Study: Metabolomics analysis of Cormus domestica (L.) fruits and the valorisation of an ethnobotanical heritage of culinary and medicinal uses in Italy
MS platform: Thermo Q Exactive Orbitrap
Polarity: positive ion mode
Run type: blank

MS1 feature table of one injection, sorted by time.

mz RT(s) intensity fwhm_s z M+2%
215.157 353 6.3e5 4 - -
200.201 353 4.4e5 10 - -
239.104 353 4.6e5 27 - -
237.148 354 1.0e6 5 - -
277.141 354 1.6e6 5 - -
300.217 354 1.5e6 5 - -
133.101 354 1.1e6 55 - -
205.060 354 7.1e5 16 - -
258.139 354 6.1e5 9 - -
153.054 354 8.9e5 5 - -
101.096 354 8.5e5 126 - -
231.122 354 6.2e5 5 - -
253.104 355 2.3e6 4 - -
167.070 355 5.0e5 34 - -
199.097 355 6.0e5 5 - -
248.149 355 5.2e5 17 - -
276.180 355 1.7e6 4 - -
255.084 355 4.3e5 8 - -
161.096 356 1.9e6 19 - -
191.104 356 1.7e6 20 - -
173.209 356 8.6e5 15 - -
235.190 356 5.8e5 4 - -
141.958 357 1.9e6 514 - -
83.085 357 7.4e5 186 - -
276.217 357 7.2e5 19 - -
171.149 358 2.3e6 26 - -
212.164 358 6.0e5 36 - -
181.071 359 8.4e5 16 - -
218.175 359 4.7e5 4 - -
153.054 359 7.6e5 3 - -
357.235 360 1.2e6 2 - -
359.713 360 1.6e6 3 2 -
362.191 360 7.4e5 3 - -
340.209 360 5.1e5 1 - -
153.054 360 7.3e5 7 - -
366.703 360 7.2e5 3 - -
369.180 360 5.4e5 2 - -
270.206 360 4.9e5 7 - -
373.692 360 4.4e5 2 - -
195.087 361 1.3e6 44 - -
636.380 361 8.3e5 2 - -
376.170 361 5.4e5 2 - -
193.121 361 5.1e5 35 - -
641.335 361 5.1e5 1 - -
253.141 361 1.3e6 28 - -
329.684 361 5.5e5 2 - -
217.106 361 5.5e5 12 - -
189.037 361 5.2e5 10 - -
237.109 362 1.7e6 19 - -
576.322 362 1.4e6 2 1 -
215.128 362 8.5e5 20 - -
581.277 362 5.9e5 2 - -
374.718 365 5.9e5 3 - -
213.110 365 5.0e5 25 - -
255.120 365 4.4e5 19 - -
271.115 365 6.3e5 12 - -
129.091 365 1.7e6 20 - -
217.106 366 5.6e5 15 - -
83.060 366 4.7e5 117 - -
164.143 367 4.3e5 15 - -
384.204 367 7.2e5 3 - -
381.726 368 1.3e6 2 2 -
379.248 368 8.2e5 2 - -
246.170 368 7.1e5 12 - -
388.716 368 4.6e5 1 - -
153.054 369 6.2e5 2 - -
130.122 369 4.8e5 45 - -
203.127 369 1.4e6 12 - -
121.101 369 1.2e6 14 - -
354.175 369 7.4e5 2 - -
259.210 369 5.6e5 9 - -
167.106 369 3.2e6 10 - -
251.125 369 2.9e6 11 1 -
267.120 369 2.7e6 8 1 -
195.138 369 2.2e6 10 - -
213.148 369 2.1e6 10 - -
217.143 369 2.1e6 12 - -
135.982 369 1.3e6 322 - -
274.201 369 1.3e6 16 - -
351.697 369 1.1e6 2 - -
680.406 369 5.9e5 2 - -
309.167 369 4.7e5 6 - -
349.220 369 4.5e5 2 - -
290.196 370 5.5e5 15 - -
230.175 371 2.0e6 10 - -
206.138 371 1.2e6 12 - -
262.165 371 7.1e5 10 - -
145.086 371 1.7e6 6 - -
185.117 371 8.7e5 29 - -
153.054 371 7.1e5 3 - -
235.154 371 2.7e6 5 1 -
117.091 371 2.3e6 6 - -
252.217 371 8.3e5 10 - -
620.348 371 8.0e5 3 - -
252.180 372 3.2e6 4 - -
192.146 372 6.6e5 12 - -
189.112 372 9.2e5 12 - -
396.731 372 5.0e5 2 - -
207.159 373 8.8e5 11 - -
285.167 373 5.1e5 6 - -
216.159 373 4.9e5 30 - -
249.109 373 5.7e5 38 - -
229.140 374 1.6e6 10 - -
212.164 374 5.5e5 14 - -
403.739 374 1.1e6 2 - -
401.261 374 6.7e5 2 - -
311.073 375 7.1e5 3 - -
406.217 375 6.0e5 2 - -
193.170 375 4.4e5 4 - -
153.054 375 7.0e5 9 - -
267.195 375 4.4e5 11 - -
241.104 375 1.8e6 7 - -
264.180 376 6.1e5 7 - -
272.222 376 5.8e5 7 - -
185.042 376 4.6e5 50 - -
126.981 376 2.0e6 329 - -
249.146 376 8.0e5 7 - -
376.188 376 7.2e5 2 - -
240.195 377 1.8e6 12 1 -
373.710 377 1.5e6 2 - -
371.233 377 9.6e5 2 - -
217.106 379 5.2e5 5 - -
218.123 379 4.5e5 11 - -
664.374 379 7.7e5 2 - -
215.127 379 5.8e5 7 - -
418.745 379 4.6e5 2 - -
230.138 380 2.3e6 3 - -
211.133 380 1.1e6 14 - -
258.170 380 8.7e5 3 - -
213.112 380 2.7e6 3 - -
227.126 380 1.1e6 29 - -
256.190 380 6.4e5 15 - -
165.091 380 4.7e5 4 - -
194.118 380 8.3e5 104 - -
425.752 381 6.4e5 2 2 -
428.230 381 5.1e5 2 - -
423.274 381 4.6e5 2 - -
209.078 382 1.8e6 17 - -
197.114 382 9.7e5 15 - -
153.054 382 7.5e5 3 - -
233.114 382 7.2e5 11 - -
200.074 382 5.9e5 9 - -
236.167 382 2.9e6 56 - -
325.227 382 7.9e5 3 - -
222.056 382 5.5e5 9 - -
186.149 383 9.7e5 12 - -
165.127 383 5.0e5 46 - -
127.072 383 2.1e6 74 - -
111.055 383 9.8e5 322 - -
139.039 383 9.2e5 8 - -
123.091 383 5.8e5 66 - -
188.164 383 5.1e5 78 - -
112.062 383 4.9e5 50 - -
149.034 383 4.8e5 176 - -
243.195 383 4.5e5 98 - -
254.247 383 2.4e6 50 - -
192.174 383 1.4e6 4 - -
329.193 383 7.1e5 6 - -
249.157 383 5.8e5 53 - -
319.078 383 5.2e5 72 - -
287.081 383 5.0e5 29 - -
395.723 384 1.5e6 2 2 -
393.246 384 1.2e6 2 - -
398.201 384 7.8e5 2 - -
153.054 384 7.1e5 2 - -
398.232 384 6.3e5 8 - -
310.237 384 5.5e5 3 - -
216.159 384 5.4e5 7 - -
357.300 384 5.0e5 39 - -
271.153 384 4.9e5 18 - -
155.154 384 4.7e5 126 - -
203.127 384 1.7e6 10 - -
316.212 384 5.5e5 17 - -
217.106 384 5.2e5 7 - -
215.127 384 4.9e5 4 - -
189.112 384 1.4e6 9 - -
301.162 385 6.4e5 9 - -
306.242 385 5.0e5 3 - -
440.758 385 4.5e5 2 - -
293.136 386 1.3e6 14 - -
708.400 386 4.4e5 2 - -
127.979 387 1.4e6 289 - -
262.216 388 6.4e5 4 - -
211.094 388 2.9e6 9 - -
278.211 388 1.6e6 4 - -
153.054 388 6.5e5 2 - -
145.990 390 6.2e5 337 - -
417.737 390 1.8e6 2 2 -
415.259 390 1.2e6 2 2 -
420.214 390 8.0e5 2 - -
153.054 390 7.1e5 3 - -
187.126 391 4.4e5 14 - -
180.979 391 5.1e5 229 - -
144.138 391 1.4e6 18 - -
251.185 391 5.3e5 14 - -
273.167 392 6.1e5 5 - -
218.175 392 5.9e5 10 - -
262.165 392 4.5e5 7 - -
243.156 392 7.8e5 6 - -
247.169 392 6.3e5 4 - -
178.159 393 7.2e5 6 - -
469.779 393 6.7e5 2 - -
200.201 393 1.1e6 8 - -
387.708 393 7.5e5 2 - -
287.161 394 6.6e5 4 - -
297.196 394 9.4e5 5 - -
249.146 394 9.4e5 5 - -
285.131 395 5.0e5 6 - -
209.114 395 2.7e6 25 - -
153.054 395 6.4e5 6 - -
217.107 395 4.6e5 3 - -
267.120 396 2.2e6 4 - -
439.750 396 1.6e6 2 2 -
442.228 396 9.4e5 2 - -
165.091 396 6.4e5 25 - -
241.203 396 3.0e6 3 2 -
290.196 396 1.3e6 3 - -
437.272 396 1.3e6 2 2 -
262.165 396 9.0e5 3 - -
245.138 396 5.5e5 4 - -
213.112 396 5.9e5 3 - -
246.170 397 8.6e5 5 - -
327.178 397 1.7e6 4 - -
299.146 397 9.8e5 4 - -
139.039 397 7.5e5 11 - -
251.125 397 1.9e6 7 - -
279.120 397 1.2e6 4 - -
274.201 397 1.2e6 5 - -
350.253 397 6.0e5 3 - -
491.792 398 7.0e5 2 - -
489.314 398 5.6e5 1 - -
322.186 398 2.0e6 3 - -
175.133 398 6.8e5 7 - -
277.128 398 1.9e6 4 - -
294.154 398 6.8e5 3 - -
153.054 399 6.1e5 4 - -
203.091 399 4.8e5 4 - -
197.114 399 2.1e6 7 - -
269.136 399 8.4e5 8 - -
409.721 399 8.4e5 2 - -
407.243 399 5.7e5 2 - -
263.125 399 5.7e5 9 - -
291.156 400 7.8e5 4 - -
207.135 400 2.4e6 4 - -
162.958 400 4.3e5 24 - -
139.039 400 6.0e5 1 - -
149.096 401 4.7e5 51 - -
111.080 401 1.3e6 13 - -
216.195 401 1.1e6 6 - -
464.240 401 7.9e5 2 - -
216.159 401 4.5e5 6 - -
461.763 401 1.3e6 2 2 -
157.086 401 1.3e6 4 - -
469.276 401 1.0e6 3 - -
234.170 401 8.5e5 3 - -
153.054 401 7.0e5 3 - -
206.138 401 5.7e5 3 - -
143.034 401 4.7e5 12 - -
459.285 402 1.1e6 2 2 -
506.797 402 4.8e5 1 - -
89.071 402 5.2e5 113 - -
135.101 402 4.3e5 42 - -
316.212 402 5.4e5 5 - -
326.253 403 5.9e5 6 - -
513.805 403 6.1e5 2 - -
309.227 404 1.5e6 8 - -
345.188 404 4.7e5 7 - -
239.164 404 1.4e6 5 - -
431.734 405 9.6e5 2 2 -
429.256 405 8.3e5 2 - -
153.054 405 6.4e5 3 - -
217.107 405 5.8e5 5 - -
281.266 405 5.2e5 22 - -
287.081 405 5.0e5 7 - -
300.261 405 4.8e5 6 - -
296.258 405 4.5e5 8 - -
182.985 405 7.7e5 176 - -
434.212 405 4.9e5 2 - -
202.180 405 4.3e5 16 - -
185.153 406 2.7e6 5 1 -
167.143 406 1.7e6 5 - -
230.211 406 1.2e6 4 - -
241.141 406 9.4e5 6 - -
249.109 406 5.2e5 7 - -
483.776 406 1.4e6 2 2 -
481.298 406 9.6e5 2 2 -
293.172 406 8.6e5 14 - -
486.254 406 8.6e5 2 - -
206.115 406 8.4e5 7 - -
291.156 407 6.7e5 4 - -
137.980 407 5.5e5 311 - -
535.818 407 5.1e5 1 - -
277.141 408 2.3e6 4 1 -
300.217 408 1.1e6 4 - -
184.133 408 1.6e6 7 - -
255.159 408 1.2e6 5 - -
318.227 408 9.4e5 5 - -
137.096 408 8.7e5 51 - -
289.177 408 6.8e5 5 - -
272.185 408 4.3e5 6 - -
362.180 408 2.0e6 3 1 -
345.154 408 2.0e6 3 - -
390.212 408 1.7e6 3 1 -
383.110 408 1.5e6 3 - -
269.099 408 8.6e5 4 - -
295.151 409 1.7e6 5 - -
312.253 409 4.3e5 5 - -
232.190 409 4.6e5 6 - -
267.195 410 8.4e5 5 - -
153.054 410 6.3e5 6 - -
271.152 410 4.6e5 13 - -
182.029 410 2.3e6 209 - -
331.217 410 2.2e6 3 1 -
453.747 410 1.3e6 2 2 -
451.269 410 8.9e5 2 2 -
327.177 410 8.0e5 4 - -
255.120 410 6.1e5 6 - -
288.105 410 5.6e5 4 - -
264.105 411 1.8e6 4 - -
505.789 411 1.6e6 2 2 -
503.311 411 1.1e6 2 2 -
508.267 411 6.4e5 2 2 -
236.074 411 3.1e6 4 1 -
212.107 411 5.4e5 6 - -
244.190 412 5.3e5 11 - -
315.178 412 2.2e6 6 1 -
213.148 412 1.1e6 8 - -
199.133 412 7.9e5 9 - -
299.110 412 6.7e5 4 - -
293.195 412 6.3e5 5 - -
221.114 412 1.8e6 5 - -
267.120 413 8.7e5 6 - -
223.169 413 1.5e6 5 - -
153.054 413 6.5e5 6 - -
263.161 414 1.5e6 4 - -
179.104 414 4.8e5 9 - -
299.146 414 7.0e5 4 - -
286.237 414 5.5e5 5 - -
181.122 415 1.6e6 8 - -
475.760 415 9.5e5 2 2 -
473.283 415 9.1e5 2 - -
207.135 415 4.9e5 6 - -
478.238 415 4.5e5 1 - -
527.802 415 1.4e6 2 2 -
525.324 415 1.2e6 2 2 -
173.985 416 3.2e6 1 - -
285.167 416 6.1e5 4 - -
272.185 416 6.1e5 3 - -
530.280 416 6.0e5 2 - -
277.141 416 2.9e6 4 1 -
237.148 416 1.6e6 4 1 -
203.104 416 5.5e5 5 - -
255.159 417 1.3e6 5 - -
193.119 417 8.0e5 10 - -
139.039 417 7.4e5 26 - -
216.159 418 1.2e6 4 - -
238.141 418 6.1e5 4 - -
263.200 419 4.8e5 3 - -
305.172 419 8.3e5 3 - -
191.104 419 7.7e5 6 - -
549.815 419 1.6e6 2 2 -
231.159 419 1.1e6 5 - -
552.293 419 9.5e5 1 2 -
495.296 419 8.5e5 2 2 -
500.251 419 7.8e5 2 - -
225.109 420 2.1e6 4 - -
253.141 420 1.9e6 5 - -
497.773 420 1.1e6 2 2 -
547.337 420 8.4e5 2 2 -
153.054 420 6.1e5 7 - -
308.258 420 6.0e5 3 - -
98.984 420 2.1e6 12 - -
192.976 420 6.7e5 125 - -
194.975 420 6.0e5 109 - -
302.232 420 1.3e6 4 - -
160.005 420 1.2e6 271 - -
274.201 420 1.1e6 5 - -
205.131 420 5.7e5 3 - -
257.175 420 4.9e5 5 - -
233.091 420 2.4e6 10 - -
427.432 421 6.9e5 55 - -
609.339 421 4.5e5 6 - -
248.185 421 2.8e6 5 - -
211.109 421 2.8e6 10 - -
234.169 421 2.4e6 4 - -
266.196 421 2.3e6 4 - -
190.979 421 1.3e6 137 - -
264.232 421 9.2e5 3 - -
336.086 421 8.6e5 4 - -
252.180 421 8.5e5 3 - -
155.047 421 7.6e5 10 - -
315.059 421 6.9e5 4 - -
131.010 421 6.6e5 10 - -
236.185 422 2.5e6 5 - -
247.169 422 4.6e5 4 - -
317.058 422 4.4e5 3 - -
145.122 422 2.6e6 4 - -
313.062 422 1.3e6 4 - -
329.157 422 1.2e6 5 - -
163.133 422 1.2e6 6 - -
